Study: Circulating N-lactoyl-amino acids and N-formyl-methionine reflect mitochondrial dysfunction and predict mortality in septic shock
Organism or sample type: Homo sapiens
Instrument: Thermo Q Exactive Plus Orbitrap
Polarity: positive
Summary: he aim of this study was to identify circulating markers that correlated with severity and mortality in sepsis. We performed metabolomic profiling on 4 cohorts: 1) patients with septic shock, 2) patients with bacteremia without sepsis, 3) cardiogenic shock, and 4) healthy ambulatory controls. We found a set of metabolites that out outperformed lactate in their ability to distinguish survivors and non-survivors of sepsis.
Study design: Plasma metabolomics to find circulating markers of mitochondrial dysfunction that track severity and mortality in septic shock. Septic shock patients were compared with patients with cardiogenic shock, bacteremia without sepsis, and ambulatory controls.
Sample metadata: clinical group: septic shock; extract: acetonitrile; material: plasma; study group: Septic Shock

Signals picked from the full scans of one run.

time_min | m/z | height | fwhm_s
4.80 | 77.038 | 9.7e4 | 5
4.80 | 260.161 | 9.0e4 | 7
4.80 | 638.053 | 8.5e4 | 5
4.80 | 194.102 | 7.7e4 | 12
4.80 | 799.841 | 7.5e4 | 7
4.80 | 449.005 | 7.2e4 | 6
4.80 | 185.005 | 6.5e4 | 6
4.80 | 188.071 | 6.1e4 | 6
4.80 | 329.005 | 5.5e4 | 9
4.82 | 122.081 | 1.2e6 | 8
4.82 | 302.139 | 4.0e5 | 11
4.82 | 246.108 | 3.7e5 | 5
4.82 | 307.026 | 3.4e5 | 8
4.82 | 159.113 | 2.1e5 | 12
4.82 | 219.098 | 1.4e5 | 6
4.82 | 349.073 | 1.2e5 | 11
4.82 | 306.030 | 9.6e4 | 7
4.82 | 245.124 | 7.6e4 | 8
4.82 | 103.050 | 7.2e4 | 16
4.82 | 495.075 | 6.8e4 | 8
4.82 | 501.198 | 6.8e4 | 13
4.82 | 170.092 | 6.6e4 | 12
4.82 | 331.227 | 6.1e4 | 5
4.83 | 391.102 | 1.2e6 | 7
4.83 | 196.023 | 9.9e5 | 16
4.83 | 136.043 | 9.8e5 | 8
4.83 | 244.079 | 6.1e5 | 13
4.83 | 245.948 | 3.9e5 | 5
4.83 | 201.984 | 3.5e5 | 9
4.83 | 276.181 | 3.4e5 | 6
4.83 | 435.252 | 3.2e5 | 6
4.83 | 390.106 | 2.9e5 | 7
4.83 | 319.107 | 2.5e5 | 13
4.83 | 169.058 | 2.3e5 | 7
4.83 | 408.074 | 2.3e5 | 7
4.83 | 144.009 | 1.7e5 | 5
4.83 | 175.072 | 1.7e5 | 6
4.83 | 223.966 | 1.4e5 | 6
4.83 | 187.108 | 1.2e5 | 5
4.83 | 216.027 | 1.2e5 | 5
4.83 | 157.061 | 1.1e5 | 8
4.83 | 339.141 | 7.4e4 | 6
4.83 | 147.113 | 7.1e4 | 11
4.83 | 110.071 | 7.0e4 | 11
4.83 | 198.021 | 6.7e4 | 6
4.85 | 119.084 | 9.0e5 | 8
4.85 | 407.076 | 2.9e5 | 8
4.85 | 374.254 | 2.4e5 | 7
4.85 | 188.103 | 2.1e5 | 7
4.85 | 319.063 | 1.6e5 | 6
4.85 | 337.109 | 1.5e5 | 9
4.85 | 205.057 | 1.5e5 | 8
4.85 | 147.076 | 1.5e5 | 9
4.85 | 113.060 | 4.9e4 | 7
4.87 | 218.150 | 1.1e6 | 6
4.87 | 74.024 | 5.2e5 | 7
4.87 | 118.129 | 5.0e5 | 6
4.87 | 129.066 | 3.5e5 | 13
4.87 | 162.050 | 3.2e5 | 11
4.87 | 119.092 | 3.1e5 | 7
4.87 | 73.078 | 2.3e5 | 7
4.87 | 157.097 | 2.3e5 | 7
4.87 | 118.073 | 2.3e5 | 7
4.87 | 118.101 | 2.1e5 | 7
4.87 | 217.118 | 2.0e5 | 6
4.87 | 628.128 | 1.3e5 | 8
4.87 | 894.940 | 1.2e5 | 7
4.87 | 234.027 | 1.0e5 | 6
4.87 | 406.080 | 9.5e4 | 8
4.87 | 222.097 | 7.7e4 | 12
4.87 | 512.138 | 7.0e4 | 7
4.87 | 327.046 | 5.2e4 | 6
4.89 | 212.103 | 1.2e6 | 5
4.89 | 315.105 | 8.9e5 | 5
4.89 | 118.093 | 4.5e5 | 7
4.89 | 273.018 | 3.9e5 | 6
4.89 | 155.081 | 3.5e5 | 6
4.89 | 763.318 | 3.3e5 | 5
4.89 | 545.030 | 3.1e5 | 6
4.89 | 98.035 | 3.0e5 | 9
4.89 | 104.082 | 2.8e5 | 7
4.89 | 115.061 | 2.4e5 | 9
4.89 | 315.127 | 2.3e5 | 6
4.89 | 190.107 | 2.0e5 | 6
4.89 | 307.096 | 1.4e5 | 6
4.89 | 144.982 | 1.2e5 | 11
4.89 | 96.081 | 1.1e5 | 6
4.89 | 99.067 | 1.1e5 | 8
4.89 | 337.142 | 1.1e5 | 12
4.89 | 120.102 | 9.1e4 | 8
4.89 | 360.112 | 8.6e4 | 8
4.89 | 283.082 | 8.6e4 | 6
4.89 | 482.522 | 8.5e4 | 5
4.89 | 98.071 | 7.2e4 | 18
4.89 | 305.064 | 6.8e4 | 5
4.89 | 159.064 | 6.0e4 | 7
4.91 | 523.048 | 1.1e6 | 6
4.91 | 398.033 | 1.1e6 | 6
4.91 | 145.134 | 9.0e5 | 5
4.91 | 262.165 | 8.8e5 | 6
4.91 | 773.077 | 5.9e5 | 5
4.91 | 372.238 | 5.9e5 | 6
4.91 | 420.015 | 5.5e5 | 7
4.91 | 381.105 | 5.3e5 | 6
4.91 | 85.028 | 5.0e5 | 5
4.91 | 130.050 | 4.9e5 | 5
4.91 | 143.118 | 4.7e5 | 7
4.91 | 493.130 | 4.6e5 | 5
4.91 | 251.037 | 4.5e5 | 5
4.91 | 108.011 | 3.8e5 | 5
4.91 | 167.049 | 3.0e5 | 6
4.91 | 118.094 | 2.6e5 | 8
4.91 | 454.600 | 2.5e5 | 5
4.91 | 171.077 | 2.2e5 | 6
4.91 | 295.000 | 2.1e5 | 9
4.91 | 817.041 | 2.0e5 | 5
4.91 | 127.021 | 2.0e5 | 5
4.91 | 218.059 | 1.9e5 | 4
4.91 | 525.043 | 1.9e5 | 5
4.91 | 143.049 | 1.7e5 | 5
4.91 | 163.978 | 1.7e5 | 7
4.91 | 218.092 | 1.7e5 | 5
4.91 | 127.019 | 1.1e5 | 5
4.91 | 310.150 | 1.1e5 | 5
4.91 | 171.113 | 9.0e4 | 6
4.91 | 556.021 | 7.0e4 | 5
4.93 | 294.154 | 9.4e5 | 7
4.93 | 322.157 | 6.5e5 | 7
4.93 | 300.174 | 3.8e5 | 6
4.93 | 441.997 | 2.8e5 | 7
4.93 | 475.064 | 2.2e5 | 6
4.93 | 332.110 | 1.7e5 | 6
4.95 | 145.049 | 8.7e5 | 4
4.95 | 102.091 | 7.8e5 | 5
4.95 | 316.982 | 4.5e5 | 7
4.95 | 463.979 | 2.3e5 | 4
4.95 | 174.112 | 9.2e4 | 6
4.97 | 242.079 | 6.8e5 | 6
4.97 | 70.065 | 6.5e5 | 5
4.97 | 229.124 | 5.4e5 | 9
4.97 | 185.960 | 3.6e5 | 6
4.97 | 350.049 | 3.4e5 | 8
4.97 | 321.202 | 2.8e5 | 5
4.97 | 208.139 | 2.1e5 | 6
4.97 | 171.981 | 1.2e5 | 8
4.99 | 100.112 | 4.5e5 | 8
4.99 | 205.723 | 3.1e5 | 8
4.99 | 202.542 | 2.8e5 | 8
5.01 | 429.221 | 8.9e5 | 5
5.01 | 508.150 | 7.2e5 | 6
5.01 | 246.095 | 5.2e5 | 6
5.01 | 204.149 | 4.6e5 | 7
5.01 | 152.068 | 4.6e5 | 5
5.01 | 525.176 | 1.8e5 | 7
5.03 | 167.031 | 1.2e6 | 9
5.03 | 251.136 | 4.3e5 | 7
5.03 | 269.136 | 4.2e5 | 5
5.03 | 95.060 | 3.9e5 | 7
5.03 | 131.083 | 1.6e5 | 16
5.05 | 233.063 | 1.1e6 | 7
5.05 | 231.134 | 1.1e6 | 5
5.05 | 140.068 | 1.0e6 | 8
5.05 | 255.095 | 9.9e5 | 6
5.05 | 204.030 | 6.8e5 | 5
5.05 | 145.108 | 5.9e5 | 10
5.05 | 115.392 | 5.6e5 | 6
5.05 | 116.755 | 5.5e5 | 5
5.05 | 265.105 | 5.1e5 | 3
5.05 | 290.139 | 3.8e5 | 8
5.05 | 189.087 | 3.0e5 | 7
5.05 | 418.024 | 2.1e5 | 5
5.05 | 430.161 | 1.9e5 | 10
5.05 | 188.176 | 1.7e5 | 17
5.05 | 169.058 | 1.6e5 | 6
5.05 | 74.024 | 8.0e4 | 8
5.07 | 199.069 | 1.1e6 | 5
5.07 | 211.077 | 8.6e5 | 14
5.07 | 395.156 | 5.8e5 | 8
5.07 | 158.092 | 5.7e5 | 6
5.07 | 503.114 | 5.4e5 | 10
5.07 | 227.064 | 4.4e5 | 5
5.07 | 157.097 | 4.2e5 | 12
5.07 | 359.124 | 4.1e5 | 9
5.07 | 550.115 | 3.5e5 | 7
5.07 | 233.113 | 3.2e5 | 7
5.07 | 98.060 | 2.7e5 | 9
5.07 | 249.096 | 2.7e5 | 13
5.07 | 390.105 | 2.4e5 | 14
5.07 | 396.126 | 2.3e5 | 13
5.07 | 174.124 | 2.1e5 | 9
5.07 | 71.062 | 2.0e5 | 8
5.07 | 177.087 | 1.8e5 | 6
5.07 | 547.103 | 1.4e5 | 12
5.07 | 501.199 | 1.2e5 | 14
5.07 | 164.128 | 1.2e5 | 9
5.07 | 386.124 | 1.0e5 | 17
5.09 | 528.133 | 1.2e6 | 5
5.09 | 182.048 | 1.1e6 | 9
5.09 | 173.092 | 1.1e6 | 7
5.09 | 391.101 | 7.2e5 | 15
5.09 | 118.122 | 5.7e5 | 12
5.09 | 374.035 | 3.9e5 | 8
5.09 | 418.132 | 3.0e5 | 8
5.09 | 224.113 | 2.9e5 | 20
5.09 | 242.575 | 2.6e5 | 8
5.09 | 221.025 | 1.6e5 | 14
5.09 | 359.135 | 1.6e5 | 10
5.11 | 271.047 | 1.1e6 | 5
5.11 | 225.047 | 1.1e6 | 14
5.11 | 264.570 | 9.4e5 | 7
5.11 | 165.055 | 9.0e5 | 12
5.11 | 397.122 | 7.8e5 | 15
5.11 | 294.155 | 6.7e5 | 8
5.11 | 174.087 | 5.7e5 | 17
5.11 | 221.063 | 5.0e5 | 8
5.11 | 190.059 | 4.5e5 | 3
5.11 | 227.083 | 3.0e5 | 7
5.11 | 203.066 | 2.9e5 | 13
5.11 | 141.041 | 1.7e5 | 10
5.11 | 187.071 | 1.6e5 | 5
5.11 | 388.133 | 1.6e5 | 7
5.11 | 175.119 | 1.4e5 | 8
5.11 | 99.044 | 1.0e5 | 15
5.11 | 217.118 | 8.3e4 | 15
5.13 | 201.087 | 1.1e6 | 5
5.13 | 246.091 | 1.0e6 | 8
5.13 | 319.107 | 9.5e5 | 6
5.13 | 270.131 | 7.9e5 | 5
5.13 | 150.077 | 7.8e5 | 6
5.13 | 261.088 | 7.2e5 | 6
5.13 | 333.177 | 5.0e5 | 3
5.13 | 239.106 | 4.9e5 | 8
5.13 | 161.129 | 3.9e5 | 20
5.13 | 97.028 | 3.5e5 | 6
5.13 | 159.077 | 3.1e5 | 5
5.13 | 123.044 | 3.0e5 | 10
5.13 | 249.147 | 2.6e5 | 5
5.13 | 403.142 | 2.5e5 | 14
5.13 | 236.095 | 2.1e5 | 7
5.13 | 138.055 | 1.7e5 | 5
5.13 | 179.043 | 1.6e5 | 9
5.13 | 82.945 | 1.5e5 | 8
5.13 | 283.116 | 1.1e5 | 6
5.13 | 178.071 | 1.1e5 | 9
5.13 | 542.148 | 9.6e4 | 12
5.13 | 90.091 | 7.8e4 | 14
5.15 | 136.076 | 9.0e5 | 12
5.15 | 87.044 | 5.8e5 | 6
5.15 | 275.081 | 4.7e5 | 18
5.15 | 116.030 | 4.4e5 | 6
5.15 | 204.087 | 4.2e5 | 9
5.15 | 80.948 | 3.8e5 | 10
5.15 | 133.060 | 3.3e5 | 7
5.15 | 115.050 | 2.7e5 | 3
5.15 | 114.055 | 2.6e5 | 19
5.15 | 101.006 | 1.8e5 | 5
5.15 | 148.047 | 1.7e5 | 8
5.15 | 186.076 | 1.5e5 | 7
5.15 | 565.261 | 1.5e5 | 3
5.15 | 155.043 | 1.3e5 | 10
5.15 | 104.054 | 7.0e4 | 7
5.16 | 123.055 | 1.2e6 | 6
5.16 | 161.092 | 9.2e5 | 6
5.16 | 454.601 | 6.5e5 | 7
5.16 | 197.053 | 4.5e5 | 15
5.16 | 111.055 | 4.1e5 | 14
5.16 | 271.578 | 4.1e5 | 6
5.16 | 177.033 | 2.0e5 | 7
5.16 | 396.150 | 2.0e5 | 10
5.16 | 109.029 | 1.9e5 | 7
5.16 | 249.583 | 1.5e5 | 7
5.16 | 126.055 | 1.5e5 | 13
5.16 | 184.072 | 1.3e5 | 5
5.16 | 150.086 | 1.1e5 | 7
5.16 | 160.060 | 9.7e4 | 6
5.16 | 95.049 | 9.5e4 | 7
5.18 | 318.131 | 1.1e6 | 5
5.18 | 89.042 | 6.6e5 | 7
5.18 | 317.056 | 6.5e5 | 13
5.18 | 249.066 | 6.1e5 | 8
5.18 | 150.058 | 6.0e5 | 10
5.18 | 371.125 | 5.4e5 | 5
5.18 | 365.105 | 5.3e5 | 5
5.18 | 151.070 | 5.2e5 | 8
5.18 | 127.039 | 4.9e5 | 9
5.18 | 163.060 | 4.5e5 | 9
5.18 | 130.050 | 3.9e5 | 17
5.18 | 175.071 | 3.2e5 | 6
5.18 | 242.067 | 3.0e5 | 9
5.18 | 334.093 | 2.9e5 | 6
5.18 | 438.588 | 2.8e5 | 8
5.18 | 144.066 | 2.8e5 | 10
5.18 | 102.045 | 2.7e5 | 9
5.18 | 203.114 | 2.4e5 | 8
5.18 | 158.045 | 2.2e5 | 5
5.18 | 133.032 | 2.0e5 | 9
5.18 | 120.081 | 2.0e5 | 19
5.18 | 339.038 | 2.0e5 | 10
5.18 | 238.074 | 1.9e5 | 5
5.18 | 126.012 | 1.8e5 | 5
5.18 | 497.127 | 1.8e5 | 7
5.18 | 144.982 | 1.8e5 | 13
5.18 | 169.080 | 1.8e5 | 9
5.18 | 119.049 | 1.7e5 | 10
5.18 | 246.145 | 1.6e5 | 7
5.18 | 386.146 | 1.4e5 | 5
5.18 | 185.103 | 1.4e5 | 6
5.18 | 337.142 | 1.3e5 | 14
5.18 | 392.104 | 1.1e5 | 12
5.18 | 227.103 | 1.1e5 | 13
5.18 | 184.133 | 1.0e5 | 9
5.18 | 146.053 | 7.9e4 | 5
5.20 | 80.050 | 7.7e5 | 14
5.20 | 162.076 | 7.4e5 | 13
5.20 | 174.113 | 5.2e5 | 6
5.20 | 168.096 | 4.2e5 | 12
5.20 | 269.074 | 3.4e5 | 5
5.20 | 145.097 | 2.9e5 | 6
5.20 | 120.066 | 2.7e5 | 9
5.20 | 201.044 | 2.6e5 | 37
5.20 | 246.170 | 2.4e5 | 5
5.20 | 254.089 | 2.3e5 | 6
5.20 | 188.092 | 2.0e5 | 9
5.20 | 214.130 | 1.8e5 | 6
5.20 | 281.164 | 1.7e5 | 5
5.20 | 128.107 | 1.5e5 | 32
5.20 | 104.035 | 1.5e5 | 5
5.20 | 284.134 | 1.4e5 | 6
5.20 | 421.151 | 1.4e5 | 5
5.20 | 203.072 | 1.4e5 | 9
5.20 | 409.112 | 1.3e5 | 7
5.20 | 415.132 | 1.2e5 | 6
5.20 | 218.139 | 1.1e5 | 6
5.20 | 111.020 | 1.0e5 | 7
5.20 | 408.180 | 9.9e4 | 10
5.20 | 188.071 | 8.8e4 | 10
5.20 | 184.047 | 8.5e4 | 12
5.20 | 196.082 | 7.9e4 | 6
5.20 | 145.061 | 6.9e4 | 8
5.20 | 133.097 | 6.2e4 | 11
5.22 | 132.066 | 1.1e6 | 6
5.22 | 369.129 | 9.6e5 | 5
5.22 | 277.089 | 8.5e5 | 5
5.22 | 273.102 | 7.0e5 | 6
5.22 | 315.082 | 5.4e5 | 6
5.22 | 194.118 | 5.0e5 | 25
5.22 | 164.092 | 4.9e5 | 7
5.22 | 330.118 | 4.7e5 | 6
5.22 | 574.084 | 3.8e5 | 6
5.22 | 285.116 | 2.6e5 | 5
5.22 | 202.954 | 1.5e5 | 7
5.22 | 203.150 | 1.4e5 | 12
5.22 | 358.064 | 1.3e5 | 7
5.22 | 203.102 | 1.3e5 | 14
5.22 | 82.065 | 9.2e4 | 6
5.22 | 89.071 | 6.9e4 | 13
5.22 | 232.118 | 6.6e4 | 6
5.22 | 225.207 | 4.5e4 | 12
5.24 | 106.086 | 8.1e5 | 6
5.24 | 104.075 | 2.5e5 | 7
5.24 | 283.140 | 2.2e5 | 5
5.24 | 254.100 | 1.7e5 | 5
5.24 | 224.095 | 1.1e5 | 12
5.24 | 288.088 | 9.3e4 | 5
5.24 | 375.261 | 7.0e4 | 8
5.26 | 366.116 | 1.2e6 | 5
5.26 | 413.141 | 8.4e5 | 5
5.26 | 350.154 | 7.6e5 | 5
5.26 | 212.999 | 6.6e5 | 4
5.26 | 146.092 | 5.9e5 | 6
5.26 | 372.136 | 5.1e5 | 5
5.26 | 132.077 | 5.1e5 | 5
5.26 | 191.103 | 3.6e5 | 5
5.26 | 267.120 | 3.1e5 | 7
5.26 | 215.139 | 3.0e5 | 20
5.26 | 202.069 | 2.8e5 | 6
5.26 | 104.107 | 2.6e5 | 13
5.26 | 240.061 | 2.5e5 | 5
5.26 | 142.086 | 2.5e5 | 7
5.26 | 245.150 | 2.3e5 | 15
5.26 | 396.039 | 2.3e5 | 4
5.26 | 190.107 | 2.2e5 | 8
5.26 | 81.045 | 2.2e5 | 13
5.26 | 307.026 | 2.1e5 | 7
5.26 | 139.050 | 1.5e5 | 8
5.26 | 265.105 | 1.4e5 | 6
5.26 | 170.092 | 1.2e5 | 16
5.26 | 249.085 | 1.2e5 | 10
5.26 | 110.060 | 1.1e5 | 8
5.26 | 488.218 | 1.1e5 | 8
5.26 | 205.097 | 1.1e5 | 14
5.26 | 313.046 | 1.1e5 | 6
5.26 | 161.038 | 1.0e5 | 5
5.26 | 188.067 | 1.0e5 | 21
5.26 | 227.139 | 9.0e4 | 5
5.26 | 330.098 | 8.4e4 | 5
5.26 | 289.072 | 7.9e4 | 7
5.26 | 98.071 | 6.1e4 | 16
5.26 | 142.123 | 5.7e4 | 11
5.28 | 334.140 | 8.3e5 | 5
